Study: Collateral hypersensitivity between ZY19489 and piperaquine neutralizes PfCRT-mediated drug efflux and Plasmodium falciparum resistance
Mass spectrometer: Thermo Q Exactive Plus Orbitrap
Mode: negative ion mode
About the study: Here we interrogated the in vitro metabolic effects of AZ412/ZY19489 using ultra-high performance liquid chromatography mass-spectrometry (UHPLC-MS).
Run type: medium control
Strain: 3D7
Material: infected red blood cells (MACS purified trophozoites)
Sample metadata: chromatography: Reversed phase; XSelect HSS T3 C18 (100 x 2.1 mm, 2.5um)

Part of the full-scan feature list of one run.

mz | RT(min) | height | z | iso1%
315.222 | 19.87 | 6.2e4 | - | -
511.376 | 19.88 | 2.2e5 | 1 | 32
525.392 | 19.88 | 1.6e5 | - | -
497.397 | 19.88 | 9.2e4 | - | -
321.256 | 19.88 | 7.7e4 | - | -
530.419 | 19.88 | 7.6e4 | - | -
556.434 | 19.88 | 6.7e4 | - | -
455.342 | 19.88 | 6.5e4 | - | -
480.382 | 19.88 | 6.3e4 | - | -
581.419 | 19.88 | 6.3e4 | - | -
332.188 | 19.89 | 5.9e5 | 1 | 20
326.165 | 19.89 | 4.9e5 | 1 | 13
312.180 | 19.89 | 4.4e5 | 1 | 16
483.343 | 19.89 | 3.1e5 | 1 | 27
291.198 | 19.89 | 1.7e5 | - | -
288.136 | 19.89 | 1.7e5 | - | -
334.209 | 19.89 | 1.5e5 | - | -
350.217 | 19.89 | 1.3e5 | - | -
584.466 | 19.89 | 1.1e5 | - | -
596.466 | 19.89 | 1.0e5 | - | -
501.392 | 19.89 | 1.0e5 | - | -
510.429 | 19.89 | 9.6e4 | - | -
349.222 | 19.89 | 9.2e4 | - | -
562.452 | 19.89 | 9.2e4 | - | -
389.303 | 19.89 | 9.1e4 | - | -
496.413 | 19.89 | 9.0e4 | - | -
583.435 | 19.89 | 8.3e4 | - | -
426.251 | 19.89 | 8.0e4 | - | -
598.445 | 19.89 | 7.3e4 | - | -
553.424 | 19.89 | 6.5e4 | - | -
600.461 | 19.89 | 6.4e4 | - | -
528.403 | 19.89 | 6.2e4 | - | -
499.377 | 19.89 | 5.8e4 | - | -
513.392 | 19.90 | 4.6e5 | 1 | 31
586.482 | 19.90 | 1.2e5 | - | -
568.434 | 19.90 | 1.2e5 | - | -
459.345 | 19.90 | 1.0e5 | - | -
539.408 | 19.90 | 1.0e5 | - | -
529.387 | 19.90 | 9.1e4 | - | -
566.455 | 19.90 | 8.6e4 | - | -
390.230 | 19.90 | 7.4e4 | - | -
443.350 | 19.90 | 6.6e4 | - | -
337.251 | 19.91 | 5.8e5 | 1 | 23
487.413 | 19.91 | 4.6e5 | 1 | 28
483.382 | 19.91 | 3.7e5 | 1 | 28
624.534 | 19.91 | 3.3e5 | 1 | 37
263.166 | 19.91 | 2.8e5 | - | -
515.408 | 19.91 | 2.3e5 | 1 | 26
427.355 | 19.91 | 1.2e5 | - | -
582.450 | 19.91 | 1.2e5 | - | -
424.308 | 19.91 | 7.6e4 | - | -
256.229 | 19.92 | 4.3e5 | 1 | 17
292.205 | 19.92 | 4.1e5 | 1 | 17
429.326 | 19.92 | 3.6e5 | 1 | 29
567.440 | 19.92 | 3.0e5 | 1 | 27
531.403 | 19.92 | 1.7e5 | - | -
324.255 | 19.92 | 1.3e5 | - | -
402.206 | 19.92 | 8.8e4 | - | -
302.234 | 19.92 | 7.6e4 | - | -
309.256 | 19.92 | 7.5e4 | - | -
474.371 | 19.92 | 6.9e4 | - | -
466.848 | 19.92 | 6.3e4 | - | -
464.851 | 19.92 | 6.2e4 | - | -
413.340 | 19.92 | 6.0e4 | - | -
406.258 | 19.92 | 5.8e4 | - | -
352.250 | 19.93 | 6.4e5 | 1 | 22
308.224 | 19.93 | 2.5e5 | 1 | 17
369.313 | 19.93 | 2.0e5 | - | -
285.219 | 19.93 | 1.8e5 | - | -
345.240 | 19.93 | 1.7e5 | - | -
369.249 | 19.93 | 1.0e5 | - | -
344.201 | 19.93 | 1.0e5 | - | -
431.233 | 19.93 | 8.9e4 | - | -
535.374 | 19.93 | 7.7e4 | - | -
434.256 | 19.93 | 5.9e4 | - | -
279.209 | 19.94 | 4.4e5 | 1 | 18
404.222 | 19.94 | 1.7e5 | - | -
503.408 | 19.94 | 1.5e5 | - | -
433.272 | 19.94 | 9.9e4 | - | -
363.243 | 19.94 | 6.7e4 | - | -
617.455 | 19.95 | 3.0e5 | 1 | 39
340.167 | 19.95 | 1.0e5 | - | -
509.361 | 19.95 | 7.2e4 | - | -
388.233 | 19.96 | 3.9e5 | - | -
387.237 | 19.96 | 1.9e5 | - | -
318.208 | 19.96 | 1.5e5 | - | -
455.423 | 19.96 | 1.2e5 | - | -
619.472 | 19.96 | 9.0e4 | - | -
378.197 | 19.96 | 8.5e4 | - | -
634.482 | 19.96 | 6.7e4 | - | -
555.440 | 19.96 | 6.7e4 | - | -
320.224 | 19.97 | 4.4e5 | 1 | 19
397.272 | 19.97 | 3.7e5 | - | -
357.196 | 19.97 | 3.5e5 | 1 | 22
336.196 | 19.97 | 2.7e5 | 1 | 18
392.246 | 19.97 | 2.7e5 | 1 | 23
379.261 | 19.97 | 2.2e5 | 1 | 22
470.397 | 19.97 | 1.7e5 | - | -
405.290 | 19.97 | 9.8e4 | - | -
314.271 | 19.97 | 9.7e4 | - | -
400.327 | 19.97 | 9.2e4 | - | -
406.238 | 19.97 | 8.2e4 | - | -
473.397 | 19.97 | 7.9e4 | - | -
383.329 | 19.98 | 2.0e5 | - | -
366.185 | 19.98 | 1.1e5 | - | -
271.192 | 19.98 | 9.5e4 | - | -
365.318 | 19.98 | 7.8e4 | - | -
390.207 | 19.98 | 6.7e4 | - | -
330.209 | 19.99 | 2.0e5 | - | -
331.240 | 19.99 | 7.7e4 | - | -
377.240 | 19.99 | 7.7e4 | - | -
403.274 | 20.00 | 6.0e5 | 1 | 20
437.303 | 20.00 | 2.8e5 | 1 | 26
375.243 | 20.00 | 2.7e5 | - | -
252.198 | 20.00 | 2.4e5 | 1 | 19
331.217 | 20.00 | 1.4e5 | - | -
439.283 | 20.00 | 1.3e5 | - | -
415.238 | 20.00 | 1.2e5 | - | -
525.428 | 20.00 | 8.6e4 | - | -
398.275 | 20.00 | 7.4e4 | - | -
527.444 | 20.00 | 6.1e4 | - | -
359.256 | 20.01 | 6.9e5 | 1 | 22
355.261 | 20.01 | 4.4e5 | 1 | 22
378.230 | 20.01 | 1.7e5 | - | -
334.203 | 20.01 | 1.1e5 | - | -
542.455 | 20.01 | 6.3e4 | - | -
367.298 | 20.01 | 6.0e4 | - | -
427.319 | 20.02 | 5.8e5 | 1 | 27
306.208 | 20.02 | 1.9e5 | - | -
385.308 | 20.02 | 1.8e5 | - | -
295.240 | 20.02 | 1.4e5 | - | -
307.204 | 20.02 | 1.0e5 | - | -
356.282 | 20.02 | 9.9e4 | - | -
418.262 | 20.02 | 7.8e4 | - | -
358.317 | 20.02 | 7.0e4 | - | -
432.253 | 20.02 | 5.9e4 | - | -
291.161 | 20.03 | 2.5e5 | - | -
370.261 | 20.03 | 2.4e5 | 1 | 23
409.272 | 20.03 | 2.4e5 | 1 | 21
386.292 | 20.03 | 7.9e4 | - | -
464.322 | 20.03 | 6.1e4 | - | -
359.212 | 20.04 | 5.1e5 | 1 | 20
403.261 | 20.04 | 1.1e5 | - | -
430.301 | 20.04 | 6.7e4 | - | -
383.256 | 20.05 | 6.7e5 | 1 | 21
297.219 | 20.05 | 4.5e5 | 1 | 17
283.240 | 20.05 | 2.4e5 | - | -
293.144 | 20.05 | 1.2e5 | - | -
422.256 | 20.05 | 1.1e5 | - | -
411.360 | 20.05 | 8.7e4 | - | -
370.224 | 20.05 | 6.3e4 | - | -
319.217 | 20.06 | 3.5e5 | - | -
398.212 | 20.06 | 2.9e5 | 1 | 20
362.235 | 20.06 | 2.8e5 | 1 | 20
408.277 | 20.06 | 2.7e5 | 1 | 26
288.219 | 20.06 | 2.0e5 | - | -
390.262 | 20.06 | 1.8e5 | - | -
354.285 | 20.06 | 1.6e5 | - | -
321.214 | 20.06 | 1.2e5 | - | -
320.308 | 20.06 | 1.1e5 | - | -
309.256 | 20.06 | 6.2e4 | - | -
494.398 | 20.06 | 5.8e4 | - | -
484.377 | 20.07 | 3.6e5 | 1 | 23
527.434 | 20.07 | 1.5e5 | - | -
391.262 | 20.07 | 1.1e5 | - | -
380.330 | 20.07 | 7.6e4 | - | -
350.282 | 20.07 | 6.2e4 | - | -
306.046 | 20.07 | 6.2e4 | - | -
318.906 | 20.08 | 4.9e5 | - | -
357.241 | 20.08 | 4.7e5 | 1 | 21
316.909 | 20.08 | 3.5e5 | - | -
333.196 | 20.08 | 2.7e5 | - | -
474.880 | 20.08 | 2.5e5 | - | -
320.903 | 20.08 | 2.4e5 | - | -
460.333 | 20.08 | 2.1e5 | 1 | 28
476.877 | 20.08 | 2.0e5 | - | -
451.283 | 20.08 | 1.4e5 | - | -
282.929 | 20.08 | 9.6e4 | - | -
280.932 | 20.08 | 9.2e4 | - | -
397.230 | 20.08 | 7.9e4 | - | -
396.234 | 20.08 | 7.9e4 | - | -
335.193 | 20.08 | 7.8e4 | - | -
407.329 | 20.08 | 7.0e4 | - | -
490.366 | 20.08 | 6.8e4 | - | -
425.340 | 20.09 | 2.9e5 | 1 | 26
472.883 | 20.09 | 1.1e5 | - | -
253.193 | 20.09 | 9.0e4 | - | -
478.875 | 20.09 | 8.4e4 | - | -
491.871 | 20.09 | 7.9e4 | - | -
426.324 | 20.09 | 7.5e4 | - | -
635.550 | 20.09 | 7.3e4 | - | -
472.840 | 20.09 | 5.9e4 | - | -
250.145 | 20.10 | 3.1e5 | - | -
441.298 | 20.10 | 2.5e5 | 1 | 29
424.345 | 20.10 | 2.3e5 | 1 | 28
441.371 | 20.10 | 1.7e5 | - | -
322.203 | 20.10 | 1.7e5 | - | -
336.177 | 20.10 | 9.3e4 | - | -
406.261 | 20.10 | 8.4e4 | - | -
386.276 | 20.10 | 7.7e4 | - | -
410.304 | 20.10 | 6.2e4 | - | -
302.234 | 20.11 | 4.2e5 | 1 | 19
344.224 | 20.11 | 1.4e5 | - | -
568.507 | 20.11 | 7.2e4 | - | -
404.282 | 20.12 | 5.9e5 | 1 | 24
265.229 | 20.12 | 4.4e5 | 1 | 17
440.259 | 20.12 | 2.7e5 | 1 | 31
265.182 | 20.12 | 2.6e5 | - | -
364.262 | 20.12 | 7.4e4 | - | -
254.250 | 20.12 | 6.1e4 | - | -
301.206 | 20.13 | 3.4e5 | 1 | 18
337.287 | 20.13 | 3.0e5 | 1 | 23
373.264 | 20.13 | 3.0e5 | 1 | 22
515.333 | 20.13 | 9.6e4 | - | -
279.234 | 20.13 | 9.0e4 | - | -
372.251 | 20.13 | 7.3e4 | - | -
355.269 | 20.13 | 7.3e4 | - | -
390.249 | 20.13 | 6.5e4 | - | -
427.282 | 20.14 | 4.7e5 | 1 | 24
262.182 | 20.14 | 3.0e5 | - | -
407.306 | 20.14 | 1.4e5 | - | -
405.235 | 20.14 | 1.4e5 | - | -
333.232 | 20.14 | 1.3e5 | - | -
255.197 | 20.14 | 8.7e4 | - | -
430.366 | 20.15 | 5.7e5 | 1 | 23
347.235 | 20.15 | 2.7e5 | 1 | 25
406.322 | 20.15 | 1.3e5 | - | -
654.545 | 20.15 | 1.3e5 | - | -
370.345 | 20.15 | 9.9e4 | - | -
459.265 | 20.15 | 6.4e4 | - | -
304.169 | 20.16 | 2.3e5 | - | -
425.259 | 20.16 | 2.1e5 | 1 | 26
567.439 | 20.16 | 1.2e5 | - | -
616.546 | 20.16 | 1.1e5 | - | -
427.275 | 20.16 | 9.5e4 | - | -
565.424 | 20.16 | 8.0e4 | - | -
644.962 | 20.16 | 7.9e4 | - | -
447.288 | 20.16 | 7.8e4 | - | -
375.251 | 20.16 | 7.2e4 | - | -
306.166 | 20.16 | 7.1e4 | - | -
383.212 | 20.16 | 6.9e4 | - | -
359.248 | 20.16 | 6.5e4 | - | -
391.297 | 20.16 | 6.0e4 | - | -
405.277 | 20.16 | 1.9e5 | - | -
328.250 | 20.16 | 1.9e5 | - | -
351.207 | 20.16 | 1.8e5 | - | -
385.345 | 20.16 | 1.5e5 | - | -
455.314 | 20.16 | 1.5e5 | - | -
376.251 | 20.16 | 1.3e5 | - | -
258.198 | 20.16 | 1.2e5 | - | -
417.277 | 20.16 | 1.1e5 | - | -
445.286 | 20.16 | 1.0e5 | - | -
484.450 | 20.16 | 7.8e4 | - | -
257.177 | 20.16 | 6.9e4 | - | -
495.382 | 20.16 | 6.0e4 | - | -
420.325 | 20.16 | 5.9e4 | - | -
513.392 | 20.16 | 5.8e4 | - | -
368.245 | 20.17 | 6.5e5 | 1 | 22
279.209 | 20.17 | 3.8e5 | 1 | 18
372.288 | 20.17 | 2.6e5 | - | -
458.406 | 20.17 | 1.4e5 | - | -
445.321 | 20.17 | 1.4e5 | - | -
433.358 | 20.17 | 1.2e5 | - | -
336.275 | 20.17 | 7.6e4 | - | -
346.198 | 20.17 | 7.6e4 | - | -
432.301 | 20.17 | 7.4e4 | - | -
365.318 | 20.17 | 6.8e4 | - | -
426.299 | 20.17 | 6.2e4 | - | -
344.201 | 20.18 | 1.8e5 | - | -
331.217 | 20.18 | 1.5e5 | - | -
402.206 | 20.18 | 6.7e4 | - | -
477.299 | 20.18 | 6.2e4 | - | -
467.314 | 20.19 | 1.3e5 | - | -
351.303 | 20.19 | 1.3e5 | - | -
443.314 | 20.19 | 9.1e4 | - | -
342.266 | 20.19 | 7.1e4 | - | -
356.264 | 20.19 | 6.6e4 | - | -
493.402 | 20.19 | 5.8e4 | - | -
457.402 | 20.20 | 5.1e5 | - | -
334.217 | 20.20 | 2.0e5 | - | -
441.271 | 20.20 | 1.3e5 | - | -
496.413 | 20.20 | 6.1e4 | - | -
389.282 | 20.20 | 6.0e4 | - | -
361.272 | 20.21 | 5.9e5 | 1 | 18
264.198 | 20.21 | 3.7e5 | 1 | 18
288.219 | 20.21 | 2.3e5 | - | -
571.167 | 20.21 | 2.2e5 | 1 | 32
335.235 | 20.21 | 1.7e5 | - | -
337.227 | 20.21 | 1.5e5 | - | -
431.293 | 20.21 | 1.3e5 | - | -
432.277 | 20.21 | 9.7e4 | - | -
363.243 | 20.21 | 8.0e4 | - | -
327.266 | 20.21 | 6.6e4 | - | -
368.201 | 20.22 | 4.8e5 | 1 | 19
365.282 | 20.22 | 3.3e5 | 1 | 25
479.387 | 20.22 | 2.9e5 | 1 | 30
326.198 | 20.22 | 1.6e5 | - | -
263.166 | 20.22 | 1.2e5 | - | -
556.471 | 20.22 | 7.6e4 | - | -
481.366 | 20.22 | 7.2e4 | - | -
433.346 | 20.23 | 1.8e5 | - | -
436.272 | 20.23 | 8.3e4 | - | -
338.271 | 20.24 | 2.7e5 | 1 | 21
294.208 | 20.24 | 2.5e5 | 1 | 19
451.319 | 20.24 | 2.2e5 | - | -
334.288 | 20.24 | 1.3e5 | - | -
465.306 | 20.24 | 1.2e5 | - | -
380.293 | 20.24 | 9.0e4 | - | -
330.185 | 20.24 | 7.0e4 | - | -
346.251 | 20.24 | 7.0e4 | - | -
465.298 | 20.25 | 3.3e5 | 1 | 28
358.240 | 20.25 | 1.2e5 | - | -
294.245 | 20.25 | 9.8e4 | - | -
454.302 | 20.25 | 6.5e4 | - | -
473.397 | 20.25 | 6.4e4 | - | -
416.266 | 20.25 | 6.2e4 | - | -
429.254 | 20.26 | 2.6e5 | 1 | 21
429.371 | 20.26 | 1.4e5 | - | -
349.191 | 20.26 | 1.1e5 | - | -
374.212 | 20.26 | 8.2e4 | - | -
449.353 | 20.26 | 8.0e4 | - | -
358.280 | 20.26 | 6.1e4 | - | -
313.214 | 20.27 | 1.2e5 | - | -
346.217 | 20.27 | 1.2e5 | - | -
306.185 | 20.27 | 8.7e4 | - | -
330.209 | 20.27 | 7.1e4 | - | -
464.303 | 20.28 | 4.5e5 | - | -
484.377 | 20.28 | 3.3e5 | 1 | 32
296.224 | 20.28 | 2.8e5 | 1 | 19
453.298 | 20.28 | 2.8e5 | - | -
281.224 | 20.28 | 1.7e5 | - | -
329.282 | 20.28 | 1.5e5 | - | -
378.267 | 20.28 | 1.3e5 | - | -
451.079 | 20.28 | 8.6e4 | - | -
399.243 | 20.28 | 8.2e4 | - | -
313.240 | 20.28 | 8.1e4 | - | -
508.413 | 20.28 | 7.7e4 | - | -
487.319 | 20.28 | 6.7e4 | - | -
413.105 | 20.29 | 5.0e5 | 1 | 25
332.201 | 20.29 | 5.0e5 | 1 | 18
429.298 | 20.29 | 3.5e5 | 1 | 20
460.333 | 20.29 | 3.3e5 | 1 | 23
465.371 | 20.29 | 2.4e5 | 1 | 33
449.082 | 20.29 | 2.4e5 | - | -
361.251 | 20.29 | 1.9e5 | - | -
473.126 | 20.29 | 1.5e5 | - | -
438.360 | 20.29 | 8.5e4 | - | -
811.535 | 20.29 | 6.4e4 | - | -
405.254 | 20.30 | 4.9e5 | 1 | 13
380.246 | 20.30 | 3.3e5 | 1 | 23
285.208 | 20.30 | 1.9e5 | - | -
390.243 | 20.30 | 1.4e5 | - | -
277.229 | 20.30 | 1.3e5 | - | -
473.280 | 20.30 | 1.3e5 | - | -
434.292 | 20.30 | 9.3e4 | - | -
491.291 | 20.30 | 7.8e4 | - | -
413.275 | 20.30 | 7.2e4 | - | -
458.269 | 20.30 | 6.6e4 | - | -
376.227 | 20.30 | 6.4e4 | - | -
408.277 | 20.31 | 3.2e5 | 1 | 25
388.228 | 20.31 | 2.5e5 | 1 | 21
414.243 | 20.31 | 1.1e5 | - | -
630.561 | 20.31 | 1.0e5 | - | -
422.248 | 20.31 | 9.3e4 | - | -
434.256 | 20.31 | 9.2e4 | - | -
362.259 | 20.31 | 7.4e4 | - | -
275.166 | 20.31 | 5.8e4 | - | -
377.295 | 20.32 | 3.6e5 | 1 | 23
347.248 | 20.32 | 1.2e5 | - | -
349.209 | 20.32 | 8.2e4 | - | -
431.306 | 20.32 | 7.2e4 | - | -
351.238 | 20.32 | 6.8e4 | - | -
401.303 | 20.33 | 5.4e5 | 1 | 22
426.243 | 20.33 | 2.6e5 | 1 | 26
402.343 | 20.33 | 2.1e5 | - | -
446.293 | 20.33 | 1.5e5 | - | -
533.434 | 20.33 | 6.2e4 | - | -
474.228 | 20.33 | 5.9e4 | - | -
302.190 | 20.34 | 7.0e5 | 1 | 18
266.213 | 20.34 | 5.5e5 | 1 | 17
345.233 | 20.34 | 4.9e5 | 1 | 20
371.256 | 20.34 | 4.1e5 | - | -
377.259 | 20.34 | 2.7e5 | - | -
347.212 | 20.34 | 2.7e5 | - | -
309.256 | 20.34 | 2.0e5 | - | -
485.280 | 20.34 | 1.5e5 | - | -
471.264 | 20.34 | 1.5e5 | - | -
431.342 | 20.34 | 9.6e4 | - | -
400.227 | 20.34 | 9.6e4 | - | -
386.304 | 20.34 | 9.1e4 | - | -
257.213 | 20.34 | 9.0e4 | - | -
383.329 | 20.34 | 8.7e4 | - | -
379.256 | 20.34 | 8.7e4 | - | -
388.283 | 20.34 | 7.6e4 | - | -
375.261 | 20.34 | 6.2e4 | - | -
453.290 | 20.34 | 6.1e4 | - | -
398.212 | 20.34 | 5.8e4 | - | -
359.256 | 20.35 | 5.0e5 | 1 | 19
449.304 | 20.35 | 4.3e5 | 1 | 28
308.201 | 20.35 | 1.6e5 | - | -
